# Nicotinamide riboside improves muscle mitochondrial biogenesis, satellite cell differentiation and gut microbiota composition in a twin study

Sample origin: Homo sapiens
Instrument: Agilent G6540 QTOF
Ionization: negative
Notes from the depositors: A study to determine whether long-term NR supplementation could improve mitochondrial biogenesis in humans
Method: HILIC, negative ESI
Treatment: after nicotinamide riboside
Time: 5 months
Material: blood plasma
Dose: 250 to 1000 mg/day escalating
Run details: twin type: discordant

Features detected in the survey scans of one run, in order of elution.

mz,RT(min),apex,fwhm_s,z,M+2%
835.011,4.19,7.9e2,15,-,-
911.004,4.19,7.8e2,17,-,-
765.004,4.19,7.7e2,26,-,-
318.986,4.20,1.1e3,13,-,-
367.001,4.20,1.1e3,20,-,-
368.994,4.20,1.1e3,7,-,-
400.993,4.20,1.1e3,24,-,-
430.994,4.20,1.0e3,20,-,-
516.994,4.20,1.0e3,5,-,-
579.000,4.20,9.9e2,26,-,-
544.992,4.20,9.7e2,31,-,-
592.999,4.20,9.6e2,15,-,-
590.993,4.20,9.1e2,9,-,-
526.995,4.20,8.8e2,12,-,-
733.001,4.20,8.8e2,10,-,-
290.989,4.20,8.5e2,6,-,-
827.012,4.20,8.5e2,20,-,-
879.006,4.20,8.4e2,28,-,-
378.998,4.20,8.4e2,29,-,-
466.991,4.20,7.9e2,6,-,-
398.996,4.20,7.7e2,18,-,-
436.992,4.21,1.1e3,10,-,-
450.994,4.21,1.0e3,8,-,-
665.002,4.21,1.0e3,13,-,-
562.997,4.21,1.0e3,28,-,-
586.995,4.21,9.4e2,7,-,-
647.000,4.21,9.2e2,8,-,-
564.990,4.21,8.8e2,7,-,-
402.993,4.21,8.5e2,7,-,-
278.991,4.21,8.1e2,7,-,-
627.004,4.21,8.1e2,14,-,-
707.000,4.21,7.8e2,28,-,-
636.997,4.21,7.8e2,7,-,-
388.999,4.21,7.8e2,13,-,-
741.007,4.21,7.7e2,6,-,-
416.997,4.22,1.1e3,17,-,-
280.985,4.22,1.0e3,11,-,-
757.002,4.22,9.2e2,17,-,-
619.006,4.22,8.9e2,9,-,-
336.990,4.22,7.8e2,22,-,-
563.007,4.22,7.8e2,4,-,-
444.991,4.23,1.2e3,12,-,-
470.991,4.23,9.0e2,9,-,-
615.006,4.23,7.8e2,7,-,-
632.998,4.24,9.5e2,12,-,-
703.002,4.24,7.8e2,21,-,-
474.995,4.25,1.0e3,16,-,-
480.993,4.25,9.5e2,17,-,-
631.000,4.25,9.4e2,8,-,-
688.997,4.25,9.3e2,13,-,-
751.013,4.25,9.0e2,9,-,-
599.005,4.25,8.4e2,12,-,-
622.995,4.25,8.4e2,6,-,-
362.993,4.25,8.0e2,4,-,-
428.994,4.25,8.0e2,12,-,-
538.997,4.26,1.0e3,20,-,-
583.000,4.26,8.5e2,7,-,-
755.009,4.26,8.0e2,6,-,-
394.990,4.28,9.8e2,16,-,-
572.995,4.28,8.9e2,24,-,-
320.998,4.29,9.5e2,34,-,-
436.999,4.29,8.5e2,5,-,-
833.006,4.29,8.2e2,20,-,-
472.995,4.30,1.1e3,12,-,-
364.994,4.30,8.8e2,9,-,-
452.994,4.30,7.8e2,5,-,-
522.998,4.31,1.1e3,28,-,-
506.993,4.31,1.1e3,26,-,-
368.989,4.31,9.6e2,21,-,-
684.990,4.31,7.9e2,6,-,-
568.996,4.32,9.3e2,6,-,-
394.986,4.32,8.4e2,6,-,-
531.000,4.32,7.9e2,7,-,-
601.006,4.33,1.0e3,7,-,-
570.997,4.33,9.3e2,23,-,-
730.995,4.33,9.0e2,2,-,-
552.995,4.33,8.5e2,6,-,-
711.002,4.33,8.4e2,17,-,-
642.996,4.33,8.1e2,13,-,-
749.004,4.33,8.1e2,10,-,-
514.994,4.33,8.0e2,9,-,-
602.998,4.34,1.1e3,15,-,-
448.993,4.34,9.0e2,7,-,-
556.999,4.34,8.4e2,22,-,-
587.002,4.34,8.2e2,8,-,-
316.990,4.34,7.7e2,10,-,-
230.987,4.35,9.5e2,4,-,-
616.996,4.35,7.8e2,9,-,-
618.997,4.35,7.8e2,12,-,-
487.004,4.35,7.7e2,7,-,-
429.000,4.35,7.7e2,5,-,-
787.009,4.35,7.6e2,13,-,-
470.995,4.36,9.8e2,10,-,-
403.000,4.36,9.2e2,14,-,-
528.997,4.36,8.8e2,15,-,-
224.997,4.36,8.5e2,16,-,-
420.993,4.36,8.2e2,13,-,-
290.992,4.36,7.7e2,7,-,-
396.991,4.37,9.5e2,7,-,-
498.999,4.37,8.9e2,4,-,-
511.000,4.37,7.8e2,6,-,-
641.004,4.37,7.8e2,14,-,-
508.999,4.38,1.1e3,6,-,-
804.999,4.38,8.4e2,14,-,-
418.998,4.39,1.1e3,4,-,-
683.005,4.39,1.0e3,5,-,-
432.996,4.39,9.5e2,25,-,-
679.005,4.39,9.5e2,20,-,-
594.993,4.39,9.4e2,6,-,-
506.997,4.39,9.2e2,12,-,-
781.000,4.39,9.0e2,13,-,-
650.994,4.39,8.4e2,4,-,-
704.998,4.39,7.9e2,12,-,-
847.010,4.39,7.7e2,6,-,-
438.998,4.40,1.0e3,42,-,-
399.000,4.40,9.4e2,7,-,-
667.004,4.40,9.2e2,15,-,-
306.997,4.40,9.2e2,12,-,-
655.004,4.40,9.0e2,26,-,-
629.006,4.40,8.8e2,13,-,-
564.995,4.40,8.6e2,13,-,-
551.002,4.40,8.6e2,9,-,-
362.988,4.40,8.4e2,17,-,-
464.997,4.40,8.3e2,20,-,-
312.993,4.40,8.2e2,13,-,-
687.004,4.40,8.1e2,12,-,-
715.001,4.40,8.1e2,11,-,-
620.992,4.40,7.9e2,3,-,-
250.993,4.40,7.7e2,13,-,-
536.998,4.41,1.0e3,16,-,-
256.987,4.41,1.0e3,5,-,-
458.992,4.41,1.0e3,15,-,-
134.865,4.41,9.9e2,28,-,-
352.989,4.41,9.8e2,10,-,-
302.990,4.41,9.8e2,54,-,-
532.992,4.41,8.7e2,14,-,-
304.989,4.41,8.6e2,3,-,-
462.999,4.41,8.4e2,4,-,-
863.004,4.41,7.8e2,21,-,-
535.000,4.42,1.1e3,15,-,-
517.000,4.42,9.9e2,15,-,-
514.999,4.42,9.8e2,10,-,-
444.988,4.42,9.7e2,7,-,-
675.001,4.42,8.8e2,11,-,-
410.991,4.42,8.6e2,13,-,-
727.001,4.42,8.6e2,6,-,-
288.995,4.42,8.3e2,7,-,-
579.001,4.42,8.0e2,10,-,-
494.991,4.43,1.0e3,31,-,-
512.999,4.43,9.5e2,8,-,-
600.999,4.43,9.0e2,14,-,-
332.996,4.43,8.7e2,13,-,-
180.989,4.43,8.6e2,50,-,-
644.995,4.43,8.6e2,6,-,-
362.995,4.43,8.6e2,4,-,-
697.007,4.43,8.5e2,18,-,-
342.988,4.43,8.0e2,12,-,-
576.992,4.43,7.9e2,9,-,-
476.993,4.43,7.9e2,7,-,-
450.995,4.44,9.7e2,4,-,-
794.996,4.44,8.4e2,17,-,-
418.993,4.45,1.1e3,17,-,-
436.997,4.45,1.1e3,12,-,-
338.995,4.45,9.5e2,13,-,-
652.996,4.45,8.8e2,17,-,-
242.990,4.45,8.3e2,6,-,-
449.000,4.45,8.2e2,7,-,-
831.010,4.45,8.1e2,5,-,-
751.014,4.45,8.0e2,4,-,-
426.993,4.45,7.6e2,3,-,-
729.007,4.45,7.6e2,20,-,-
777.007,4.45,7.6e2,9,-,-
454.998,4.46,1.0e3,16,-,-
230.988,4.46,9.8e2,13,-,-
598.994,4.46,9.6e2,13,-,-
322.995,4.46,9.3e2,9,-,-
590.995,4.46,8.7e2,10,-,-
943.007,4.46,8.4e2,9,-,-
415.001,4.46,7.8e2,9,-,-
721.001,4.46,7.6e2,5,-,-
466.997,4.47,1.0e3,13,-,-
566.994,4.47,1.0e3,5,-,-
651.006,4.47,8.9e2,8,-,-
392.989,4.47,8.8e2,22,-,-
713.010,4.47,8.6e2,2,-,-
510.996,4.47,8.4e2,18,-,-
570.999,4.47,7.8e2,7,-,-
610.998,4.47,7.7e2,12,-,-
681.005,4.47,7.6e2,10,-,-
420.999,4.48,8.7e2,7,-,-
292.987,4.48,8.4e2,7,-,-
436.988,4.48,8.0e2,6,-,-
496.999,4.48,7.9e2,21,-,-
602.997,4.48,7.8e2,10,-,-
722.997,4.48,7.7e2,26,-,-
372.995,4.49,8.7e2,6,-,-
280.991,4.49,8.3e2,7,-,-
460.999,4.49,8.2e2,7,-,-
643.004,4.49,7.9e2,9,-,-
176.998,4.49,7.9e2,5,-,-
